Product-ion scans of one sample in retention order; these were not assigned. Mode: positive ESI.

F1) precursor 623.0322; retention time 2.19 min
strong (>30%): 623.0317 540.0073 477.9904
medium (5-30%): 393.9712 475.9941 558.0164

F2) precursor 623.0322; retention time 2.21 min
strong (>30%): 623.0327 540.0053 477.9892 558.0168 393.9722
medium (5-30%): 475.9921

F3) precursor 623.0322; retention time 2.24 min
strong (>30%): 623.0319 540.0064 477.9904 558.0196
medium (5-30%): 475.9931 393.9698 455.9860

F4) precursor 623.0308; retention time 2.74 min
strong (>30%): 623.0327 540.0052 477.9878 475.9923 393.9719 558.0162 455.9876
medium (5-30%): 413.9764 331.9536

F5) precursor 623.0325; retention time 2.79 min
strong (>30%): 623.0318 540.0063 477.9894 558.0165 393.9717
medium (5-30%): 455.9860 475.9948 415.9732 413.9790 331.9533

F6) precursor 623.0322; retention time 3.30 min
strong (>30%): 623.0316 540.0057 477.9884
medium (5-30%): 558.0162 393.9716 475.9944 455.9866 413.9765 331.9541

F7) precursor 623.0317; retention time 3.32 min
strong (>30%): 623.0326 540.0065 477.9877 393.9699
medium (5-30%): 415.9729 475.9945 558.0176 331.9534

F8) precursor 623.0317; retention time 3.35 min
strong (>30%): 623.0316 540.0060 558.0170 477.9899 475.9940
medium (5-30%): 331.9553 413.9773 393.9718

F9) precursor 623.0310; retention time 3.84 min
strong (>30%): 623.0317 540.0059 477.9894
medium (5-30%): 393.9699 558.0168 475.9916 455.9874

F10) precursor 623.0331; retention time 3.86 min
strong (>30%): 623.0327 540.0067 393.9699 477.9910 558.0154
medium (5-30%): 475.9928

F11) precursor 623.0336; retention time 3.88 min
strong (>30%): 623.0330 540.0050 477.9905 558.0177
medium (5-30%): 393.9705 475.9914

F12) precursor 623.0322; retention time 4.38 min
strong (>30%): 540.0064 623.0315 477.9876 393.9712 558.0178
medium (5-30%): 475.9962 331.9510 455.9855 413.9767

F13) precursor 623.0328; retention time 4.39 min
strong (>30%): 623.0316 540.0062 477.9886 393.9703 558.0176 475.9928

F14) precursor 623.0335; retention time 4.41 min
strong (>30%): 623.0328 540.0060 477.9892 558.0158 393.9703
medium (5-30%): 455.9875 475.9925

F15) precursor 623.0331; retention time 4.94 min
strong (>30%): 623.0328 540.0054 477.9915 558.0173
medium (5-30%): 455.9890 393.9712

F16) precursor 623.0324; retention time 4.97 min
strong (>30%): 623.0324 540.0061 393.9699
medium (5-30%): 558.0176 477.9881 475.9953

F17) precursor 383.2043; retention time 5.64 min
strong (>30%): 383.2036
medium (5-30%): 365.1939

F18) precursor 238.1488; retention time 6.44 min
strong (>30%): 238.1485
medium (5-30%): 134.0752 125.0700 229.1426
weak (<5%): 143.0809 109.1009 120.0598 111.0551 129.0652 195.0863

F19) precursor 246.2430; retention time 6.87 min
strong (>30%): 246.2427
medium (5-30%): 109.1015 209.1536 127.1114 191.1432 120.0808 149.1318

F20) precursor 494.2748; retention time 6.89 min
strong (>30%): 494.2752
medium (5-30%): 95.0852 258.0615 137.1327 125.0597 109.1018 107.0856 214.0716 135.1162 123.1175

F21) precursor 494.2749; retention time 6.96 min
strong (>30%): 494.2756
medium (5-30%): 137.1321 258.0603 95.0856 125.0592 109.1009 81.0701 123.1168 107.0855 97.0648

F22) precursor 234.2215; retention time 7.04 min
strong (>30%): 234.2214
medium (5-30%): 95.0858

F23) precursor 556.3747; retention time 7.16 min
strong (>30%): 556.3743
medium (5-30%): 140.1184 114.1027 137.1332 95.0851

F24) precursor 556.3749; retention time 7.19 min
strong (>30%): 556.3746
medium (5-30%): 140.1181 137.1321 114.1019 554.3578

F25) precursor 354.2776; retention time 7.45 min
strong (>30%): 206.1775
medium (5-30%): 114.1025 137.1323
weak (<5%): 95.0856 165.1378

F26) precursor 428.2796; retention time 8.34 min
strong (>30%): 428.2796 223.0840
medium (5-30%): 224.0880 179.0939

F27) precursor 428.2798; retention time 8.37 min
strong (>30%): 428.2794 223.0839
medium (5-30%): 224.0875
weak (<5%): 179.0940 152.0377

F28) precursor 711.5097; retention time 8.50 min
strong (>30%): 356.2582 312.2685
medium (5-30%): 357.2620 313.2719 711.5101

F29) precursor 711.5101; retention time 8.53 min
strong (>30%): 356.2585 312.2688
medium (5-30%): 357.2622 313.2729 711.5107 114.1028 137.1328 152.0378

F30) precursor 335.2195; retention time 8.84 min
strong (>30%): 335.2193
medium (5-30%): 333.2047 137.1324 95.0855 333.2998

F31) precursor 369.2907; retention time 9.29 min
strong (>30%): 369.2902
medium (5-30%): 95.0857 165.0784 137.1326 81.0702

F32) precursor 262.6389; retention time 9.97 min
strong (>30%): 99.0439 199.1201
medium (5-30%): 98.0058 200.1192 129.0478 100.0473 95.0853
weak (<5%): 93.0703 91.0542

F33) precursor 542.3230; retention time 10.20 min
strong (>30%): 542.3242
medium (5-30%): 137.1324 112.0753 95.0856 524.3132 450.2756 468.2867 156.1013 81.0699
weak (<5%): 147.1160

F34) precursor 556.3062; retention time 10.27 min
strong (>30%): 556.3059
medium (5-30%): 323.1150 271.0837 278.1172 137.1323 322.1073 295.0838 220.1109 351.1104 554.2405

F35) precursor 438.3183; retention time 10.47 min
strong (>30%): 438.3200 146.0840 95.0854 121.0759 137.1322 232.1197
medium (5-30%): 204.1251 407.3050 203.1169 301.1910

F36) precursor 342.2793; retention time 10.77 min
strong (>30%): 342.2790 137.0834
medium (5-30%): 107.0725 138.0871
weak (<5%): 106.0651

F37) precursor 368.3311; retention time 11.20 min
strong (>30%): 368.3311 163.1352
medium (5-30%): 164.1386 95.0855

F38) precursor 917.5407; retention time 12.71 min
strong (>30%): 459.2733 399.2526
medium (5-30%): 460.2774 137.1318 400.2562 123.1161 109.1009 95.0849 263.1272 175.0385

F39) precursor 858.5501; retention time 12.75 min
strong (>30%): 400.2840
medium (5-30%): 398.2675 401.2874 299.2367 137.1320 399.2694
weak (<5%): 177.1625 402.2908 397.2710 459.2731

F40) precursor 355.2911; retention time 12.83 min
strong (>30%): 355.2915 114.1020
medium (5-30%): 137.1317 95.0847 81.0697 97.0752 314.2534

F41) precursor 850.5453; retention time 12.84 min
strong (>30%): 850.5461
medium (5-30%): 398.2668 400.2845 137.1319
weak (<5%): 376.2841 114.1023 401.2841 299.2361 399.2701

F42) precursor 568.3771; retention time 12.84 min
strong (>30%): 568.3776
medium (5-30%): 137.1318 565.4039 335.1878 184.0730 283.1568 95.0848 220.1106 81.0690 363.1807

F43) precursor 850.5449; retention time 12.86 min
strong (>30%): 850.5477
medium (5-30%): 398.2670 400.2848 137.1319
weak (<5%): 399.2693 401.2863

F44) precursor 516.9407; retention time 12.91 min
strong (>30%): 242.9735 244.9710 179.0017 206.9969
medium (5-30%): 180.9991 143.0254 208.9946 137.1318 516.9424 246.9675

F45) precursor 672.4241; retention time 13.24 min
strong (>30%): 672.4259
medium (5-30%): 137.1317 95.0848 216.1225 114.1027
weak (<5%): 184.0731

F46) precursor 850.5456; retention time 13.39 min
strong (>30%): 850.5471
medium (5-30%): 467.2770 409.2711 137.1318
weak (<5%): 714.4231 468.2794 832.5387 400.2849 114.1011 833.5421

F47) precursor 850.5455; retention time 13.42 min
strong (>30%): 850.5482
medium (5-30%): 467.2776 137.1317
weak (<5%): 409.2711 714.4227 832.5384 95.0849 400.2847 833.5406 715.4273

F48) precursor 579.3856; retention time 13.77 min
strong (>30%): 579.3855
medium (5-30%): 517.3856 137.1315 463.3382 535.3938 518.3878 184.0720 95.0851 421.3685
weak (<5%): 375.2496

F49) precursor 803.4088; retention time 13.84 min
strong (>30%): 398.2693 399.2729 803.4137 184.0731 137.1319
medium (5-30%): 400.2783 741.4138 262.1435 299.2359 95.0856

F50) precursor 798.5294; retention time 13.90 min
strong (>30%): 398.2685
medium (5-30%): 399.2720 137.1319 262.1435 299.2365
weak (<5%): 400.2777

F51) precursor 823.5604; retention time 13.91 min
strong (>30%): 398.2683
medium (5-30%): 399.2718 137.1318 426.2996 180.1013 262.1432 299.2368
weak (<5%): 423.2505 400.2764

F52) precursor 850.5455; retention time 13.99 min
strong (>30%): 448.2815 850.5460 449.2850
medium (5-30%): 426.2997 137.1318 180.1012 714.4205 832.5358 423.2504 450.2896

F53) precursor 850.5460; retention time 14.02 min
strong (>30%): 850.5460 448.2816
medium (5-30%): 449.2850 137.1316 426.2997 714.4223 180.1009 832.5366
weak (<5%): 450.2889 423.2509

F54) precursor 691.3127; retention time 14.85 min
strong (>30%): 691.3145
medium (5-30%): 137.1317 184.0727
weak (<5%): 95.0851

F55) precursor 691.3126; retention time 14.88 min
strong (>30%): 691.3141
medium (5-30%): 137.1320 184.0725 95.0851
weak (<5%): 114.1019

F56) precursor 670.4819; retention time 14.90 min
strong (>30%): 670.4833
medium (5-30%): 181.0261 534.3594 369.1824 137.1326
weak (<5%): 313.1194 465.2891 462.3011 437.2910 668.4694

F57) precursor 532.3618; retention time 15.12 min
strong (>30%): 515.2442 137.1321 516.2477
medium (5-30%): 532.3635 95.0848 500.2207 505.2585 501.2248

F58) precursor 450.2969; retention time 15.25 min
strong (>30%): 450.2977
medium (5-30%): 137.1320 95.0850 202.0838 156.0777 134.0961
weak (<5%): 81.0697 109.1010

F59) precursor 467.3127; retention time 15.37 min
strong (>30%): 467.3127
medium (5-30%): 137.1319 95.0851
weak (<5%): 114.1022 81.0692

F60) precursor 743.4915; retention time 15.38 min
strong (>30%): 743.4935 184.0727
medium (5-30%): 137.1316 381.2983 382.3009 460.2786 741.5275
weak (<5%): 95.0848 740.5370

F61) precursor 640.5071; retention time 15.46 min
strong (>30%): 640.5095
medium (5-30%): 270.1850
weak (<5%): 137.1320 231.1249 202.1222 95.0855 151.0986 435.3133 271.1891 298.1806

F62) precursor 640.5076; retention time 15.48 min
strong (>30%): 640.5099
medium (5-30%): 270.1848
weak (<5%): 231.1248 202.1222 137.1320 151.0991 435.3134 271.1889 298.1798 203.1291

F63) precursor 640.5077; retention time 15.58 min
strong (>30%): 637.4072 640.5080 638.4104
medium (5-30%): 137.1317 270.1858
weak (<5%): 95.0849 231.1248

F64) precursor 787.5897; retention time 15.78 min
strong (>30%): 787.5917 184.0729
medium (5-30%): 137.1320 785.5521 784.5688 185.0768
weak (<5%): 95.0858

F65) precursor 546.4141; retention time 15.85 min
strong (>30%): 546.4147 502.4252
medium (5-30%): 503.4281 137.1318
weak (<5%): 95.0844 192.0648

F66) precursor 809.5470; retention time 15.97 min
strong (>30%): 809.5472 184.0726 137.1315 521.3007
medium (5-30%): 734.5136 522.3051 463.2961 95.0850 299.2364 317.1128

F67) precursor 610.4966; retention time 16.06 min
strong (>30%): 610.4982
medium (5-30%): 121.0883 137.1319 240.1738 172.1117 201.1160
weak (<5%): 95.0858

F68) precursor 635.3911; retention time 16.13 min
strong (>30%): 635.3919
medium (5-30%): 614.4127 137.1320
weak (<5%): 95.0851 596.4012 615.4143 107.0488

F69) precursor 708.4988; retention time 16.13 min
strong (>30%): 708.4988
medium (5-30%): 298.1068 137.1320
weak (<5%): 270.1116 366.1689 95.0852 706.5167 474.2993 299.1120 705.5353

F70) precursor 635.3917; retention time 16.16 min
strong (>30%): 635.3918
medium (5-30%): 137.1317 614.4126
weak (<5%): 95.0854

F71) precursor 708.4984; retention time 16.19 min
strong (>30%): 708.4984
medium (5-30%): 137.1317 298.1082 95.0853
weak (<5%): 270.1108 366.1698 705.5378 299.1124

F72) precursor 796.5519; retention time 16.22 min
strong (>30%): 184.0724 137.1317
medium (5-30%): 796.5529 299.2366 398.2684 95.0852 794.5455
weak (<5%): 185.0760 138.1347

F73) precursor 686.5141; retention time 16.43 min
strong (>30%): 686.5151
medium (5-30%): 384.2533 684.5173 184.0731 137.1315 385.2555
weak (<5%): 399.2770 195.0879 89.0412 95.0849

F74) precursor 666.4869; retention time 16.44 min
strong (>30%): 666.4881
medium (5-30%): 137.1322 296.1638
weak (<5%): 324.1585 257.1042 298.1787 663.5253 95.0851 228.1013 664.5355

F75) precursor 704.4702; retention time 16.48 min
strong (>30%): 704.4707
medium (5-30%): 137.1319 184.0730 568.3449 580.3453 95.0845 702.5070 702.5432
weak (<5%): 701.5209

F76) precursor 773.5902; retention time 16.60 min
strong (>30%): 184.0728 114.1021 773.5927
medium (5-30%): 137.1317 771.5612 112.0865 770.5497 185.0765
weak (<5%): 95.0853

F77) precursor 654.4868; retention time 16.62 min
strong (>30%): 654.4888
medium (5-30%): 137.1322 652.5445 284.1644 165.0778 95.0851
weak (<5%): 505.3664 216.1025 245.1047 449.2933

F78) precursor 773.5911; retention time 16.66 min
strong (>30%): 184.0727 114.1022
medium (5-30%): 773.5939 137.1321 771.5622 112.0864 770.5569
weak (<5%): 185.0763

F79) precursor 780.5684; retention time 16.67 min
strong (>30%): 780.5691 184.0726
medium (5-30%): 137.1317 342.1849 95.0849 778.5564
weak (<5%): 146.9814 81.0690

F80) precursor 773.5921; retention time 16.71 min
strong (>30%): 184.0726 114.1020 773.5919
medium (5-30%): 770.5561 137.1319 771.5596 185.0757 112.0870 104.1070

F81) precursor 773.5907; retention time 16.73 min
strong (>30%): 184.0728 114.1024 773.5899
medium (5-30%): 104.1068 770.5535 137.1318 132.1017 771.5577 112.0867 185.0767

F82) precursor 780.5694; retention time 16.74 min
strong (>30%): 184.0729 780.5713
medium (5-30%): 778.6119 137.1318 778.5527 95.0854 342.1847 146.9808

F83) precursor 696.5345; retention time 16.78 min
strong (>30%): 696.5339
medium (5-30%): 137.1323 184.0731 115.0861 287.1518 326.2116 693.6118 330.2194
weak (<5%): 114.1023 396.3256

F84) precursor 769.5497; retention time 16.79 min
strong (>30%): 184.0725 769.5508 104.1063
medium (5-30%): 132.1009 137.1319 767.5365 766.5474 114.1018 95.0849 765.5570

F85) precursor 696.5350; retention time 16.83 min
strong (>30%): 696.5350
medium (5-30%): 137.1316 184.0730 693.6104 115.0863 330.2209 95.0850 396.3271 326.2114 287.1530

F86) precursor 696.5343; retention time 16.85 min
strong (>30%): 696.5349
weak (<5%): 137.1317 326.2113 207.1247 287.1513 491.3388 184.0723 95.0854 115.0862 354.2059

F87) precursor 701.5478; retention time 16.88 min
strong (>30%): 698.5472 701.5486 699.5526
medium (5-30%): 697.5383 137.1318 207.1249 211.1353 330.2215
weak (<5%): 184.0729

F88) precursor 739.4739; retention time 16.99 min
strong (>30%): 739.4769 184.0730
medium (5-30%): 137.1318 736.5336 737.5358 95.0847 735.5225 735.5688 298.2516

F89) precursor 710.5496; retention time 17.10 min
strong (>30%): 710.5506
medium (5-30%): 184.0731 137.1320 221.1410 340.2270
weak (<5%): 95.0857 301.1666 708.5229

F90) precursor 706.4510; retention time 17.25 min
strong (>30%): 706.4542 137.1319 673.5308 184.0728 95.0848 274.2522
medium (5-30%): 299.2371 674.5353 340.2272 107.0850

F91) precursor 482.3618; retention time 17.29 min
strong (>30%): 482.3632
medium (5-30%): 137.1319 216.1016 95.0854 464.3521 81.0701

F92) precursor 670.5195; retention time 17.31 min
strong (>30%): 670.5201
medium (5-30%): 137.1323 165.0780
weak (<5%): 95.0852 668.5790

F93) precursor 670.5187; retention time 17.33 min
strong (>30%): 670.5198
medium (5-30%): 165.0779 137.1318
weak (<5%): 95.0852 450.2997 668.5737

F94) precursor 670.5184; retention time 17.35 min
strong (>30%): 670.5194
medium (5-30%): 137.1319 165.0783
weak (<5%): 450.3002 668.5723 95.0857

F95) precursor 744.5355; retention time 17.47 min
strong (>30%): 744.5354 184.0730
medium (5-30%): 137.1320 95.0850
weak (<5%): 168.0780 374.2116 380.3144 185.0753 603.5367 742.5752

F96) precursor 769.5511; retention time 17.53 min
strong (>30%): 184.0727 769.5504 137.1315
medium (5-30%): 95.0852 299.2369 766.5422 767.5400 81.0692
weak (<5%): 138.1344 168.0785

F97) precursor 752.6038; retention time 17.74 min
strong (>30%): 184.0728 752.6022 104.1067
medium (5-30%): 137.1317 132.1018 95.0849 185.0774 299.2371 750.5227

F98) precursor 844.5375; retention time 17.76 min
strong (>30%): 184.0724
medium (5-30%): 844.5350 137.1319 95.0851 842.6255 299.2372 185.0754
weak (<5%): 842.5578 841.5518

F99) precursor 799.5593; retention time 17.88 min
strong (>30%): 184.0726 799.5613
medium (5-30%): 104.1064 137.1318
weak (<5%): 95.0846 132.1009

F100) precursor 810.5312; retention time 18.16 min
strong (>30%): 184.0725
medium (5-30%): 137.1317 810.5311 146.9807 95.0853
weak (<5%): 808.5782 86.0966 185.0749

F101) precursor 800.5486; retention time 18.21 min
strong (>30%): 184.0729 800.5533 137.1319
medium (5-30%): 798.5308 95.0851 299.2361 185.0763 81.0692

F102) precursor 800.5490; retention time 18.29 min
strong (>30%): 184.0728
medium (5-30%): 800.5519 137.1319 95.0852 798.5330 797.5422 299.2364
weak (<5%): 185.0764 81.0692

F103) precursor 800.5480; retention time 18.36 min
strong (>30%): 184.0728
medium (5-30%): 137.1316 798.5317 800.5505 95.0850

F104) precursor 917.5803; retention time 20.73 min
strong (>30%): 917.5804 551.2669 639.2821 579.2626 552.2725
medium (5-30%): 640.2853 607.2559 580.2672 553.2754 621.2737

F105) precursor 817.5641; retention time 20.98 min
strong (>30%): 539.2647 817.5638 538.2579 540.2687
medium (5-30%): 184.0736 535.2687 814.5716 541.2721 536.2722 813.5668

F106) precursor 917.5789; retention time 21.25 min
strong (>30%): 551.2658 917.5808 552.2713 639.2822 579.2613
medium (5-30%): 553.2752 607.2560 640.2860 580.2653 565.2449

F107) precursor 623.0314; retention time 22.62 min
strong (>30%): 623.0324 540.0065 558.0183 475.9942 477.9891 455.9872
medium (5-30%): 393.9712

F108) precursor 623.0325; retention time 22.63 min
strong (>30%): 623.0320 540.0056 558.0178 477.9913
medium (5-30%): 393.9711 475.9946 455.9875 331.9526

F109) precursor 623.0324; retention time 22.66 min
strong (>30%): 623.0326 540.0057 558.0168 477.9904 393.9706 475.9930
medium (5-30%): 455.9872 413.9771

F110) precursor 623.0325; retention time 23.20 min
strong (>30%): 623.0331 540.0056 393.9701
medium (5-30%): 477.9890 331.9533 455.9874 558.0159

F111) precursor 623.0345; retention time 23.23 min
strong (>30%): 623.0327 540.0042 477.9891 393.9702 558.0159 475.9922 455.9858

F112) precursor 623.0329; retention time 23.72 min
strong (>30%): 540.0057 623.0320 477.9876 558.0135 455.9876 475.9923

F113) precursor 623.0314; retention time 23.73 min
strong (>30%): 623.0317 540.0063 477.9910 393.9687
medium (5-30%): 558.0165 475.9951

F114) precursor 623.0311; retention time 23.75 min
strong (>30%): 623.0336 540.0065 393.9718 477.9903 558.0181 475.9943

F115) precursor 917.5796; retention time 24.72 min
strong (>30%): 917.5794 184.0730 579.2606 639.2812
medium (5-30%): 607.2549 580.2644 565.2447 552.2726 640.2866 503.2429

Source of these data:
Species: Dictyonella (sponge)
Study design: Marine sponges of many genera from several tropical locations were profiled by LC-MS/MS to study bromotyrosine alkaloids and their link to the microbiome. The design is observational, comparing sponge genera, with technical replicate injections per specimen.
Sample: material: frozen sponge tissue; method: C18 reversed phase, positive ESI, Bruker ImpactII Qq-TOF; setting: Solomon Islands; extract: dichloromethane-methanol (1:1)
Study: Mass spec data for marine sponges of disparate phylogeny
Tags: Marine sponge, Natural products
Repository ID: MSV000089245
